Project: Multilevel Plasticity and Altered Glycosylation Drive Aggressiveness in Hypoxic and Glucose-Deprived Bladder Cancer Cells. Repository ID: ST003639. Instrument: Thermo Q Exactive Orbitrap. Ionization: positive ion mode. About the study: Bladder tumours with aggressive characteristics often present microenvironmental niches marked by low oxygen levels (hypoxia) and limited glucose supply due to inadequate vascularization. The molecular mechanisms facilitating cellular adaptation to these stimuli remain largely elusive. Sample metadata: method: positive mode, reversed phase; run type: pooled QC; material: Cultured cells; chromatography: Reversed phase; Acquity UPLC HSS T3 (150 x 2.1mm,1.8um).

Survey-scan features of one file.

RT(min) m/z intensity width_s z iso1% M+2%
11.41 520.4626 2.0e5 250 - - -
11.41 565.4429 1.1e5 270 1 41 -
11.41 524.5391 9.4e4 301 - - -
11.41 539.4832 7.9e4 122 - - -
11.41 546.5024 6.3e4 35 - - -
11.41 812.6132 5.2e4 17 - - -
11.41 588.4816 5.1e4 15 - - -
11.43 677.5573 7.4e4 89 - - -
11.43 159.0652 5.6e4 81 - - -
11.43 481.4411 5.4e4 12 - - -
11.43 174.0918 5.0e4 15 - - -
11.43 491.4444 4.9e4 35 - - -
11.45 174.0890 6.5e4 32 - - -
11.45 559.5461 6.2e4 36 - - -
11.45 186.2217 4.8e4 34 - - -
11.45 90.0919 4.5e4 11 - - -
11.48 136.0388 2.7e5 8 - - -
11.48 136.0066 2.6e5 7 - - -
11.48 772.5827 1.5e5 222 - - -
11.48 611.5203 1.0e5 305 - - -
11.48 554.4470 4.5e4 15 - - -
11.50 760.2188 9.3e4 298 - - -
11.50 532.5170 8.3e4 278 - - -
11.50 85.0848 6.2e4 27 - - -
11.50 214.1261 5.7e4 93 - - -
11.50 613.5357 5.6e4 28 - - -
11.50 601.4992 5.5e4 30 - - -
11.50 116.0709 5.3e4 9 - - -
11.50 633.5033 4.8e4 11 - - -
11.52 766.5713 2.3e5 194 - - -
11.52 429.3726 1.1e5 11 - - -
11.52 250.9876 8.7e4 17 - - -
11.52 768.5856 8.0e4 265 - - -
11.52 176.1351 6.2e4 67 - - -
11.52 426.4092 5.3e4 58 - - -
11.54 155.1067 5.2e4 7 - - -
11.54 564.5248 5.2e4 9 - - -
11.57 136.0042 3.4e5 17 - - -
11.57 543.5137 1.5e5 294 - - -
11.57 447.3470 9.8e4 21 - - -
11.57 720.5519 6.0e4 35 - - -
11.57 130.0434 5.5e4 52 - - -
11.57 449.3972 5.3e4 19 - - -
11.57 625.5361 4.5e4 19 - - -
11.57 174.1892 4.4e4 15 - - -
11.59 249.1848 1.2e5 7 - - -
11.59 542.4975 6.9e4 219 - - -
11.59 628.5109 6.6e4 9 - - -
11.59 564.5701 5.6e4 30 - - -
11.59 610.5069 5.2e4 12 - - -
11.59 482.4051 5.1e4 38 - - -
11.59 514.4408 5.0e4 19 - - -
11.59 135.0135 4.7e4 13 - - -
11.61 150.0434 5.4e4 29 - - -
11.63 134.0604 5.0e4 7 - - -
11.63 551.4282 4.6e4 11 - - -
11.63 174.0665 4.4e4 16 - - -
11.66 444.4046 1.9e5 13 - - -
11.66 123.0808 4.9e4 35 - - -
11.68 175.0155 1.2e5 5 - - -
11.68 89.0604 5.6e4 9 - - -
11.68 560.5416 4.5e4 12 - - -
11.70 336.3258 1.6e5 7 - - -
11.70 175.0814 5.1e4 19 - - -
11.72 576.5262 6.2e4 31 - - -
11.72 148.1121 4.9e4 48 - - -
11.72 586.5552 4.8e4 8 - - -
11.74 190.9572 8.2e4 254 - - -
11.74 110.0604 5.8e4 20 - - -
11.74 164.1071 4.6e4 17 - - -
11.74 178.1590 4.4e4 11 - - -
11.74 149.0744 4.1e4 15 - - -
11.77 377.2690 5.6e4 12 - - -
11.79 716.2270 7.1e4 15 - - -
11.79 137.1070 5.2e4 23 - - -
11.79 130.1194 4.9e4 12 - - -
11.79 174.0659 4.6e4 12 - - -
11.79 174.1200 4.4e4 42 - - -
11.81 834.2379 7.8e4 296 - - -
11.81 256.1753 7.4e4 177 - - -
11.81 149.0599 5.4e4 71 - - -
11.81 449.3970 4.8e4 11 - - -
11.81 515.4278 4.3e4 11 - - -
11.83 139.0808 1.6e5 280 - - -
11.83 619.4886 8.9e4 315 - - -
11.83 438.3788 4.4e4 13 - - -
11.86 204.1020 5.4e4 21 - - -
11.86 154.1227 5.0e4 17 - - -
11.86 86.0971 4.9e4 16 - - -
11.92 139.0611 5.2e4 23 - - -
11.92 457.4595 4.8e4 48 - - -
11.95 136.0052 3.1e5 11 - - -
11.95 759.2197 1.1e5 304 - - -
11.95 151.1119 4.7e4 19 - - -
11.95 174.0917 4.3e4 16 - - -
11.97 136.0300 1.9e5 51 - - -
11.97 440.3519 7.6e4 8 - - -
11.97 560.5417 4.5e4 16 - - -
11.97 552.5692 3.9e4 11 - - -
11.99 136.0369 2.5e5 7 - - -
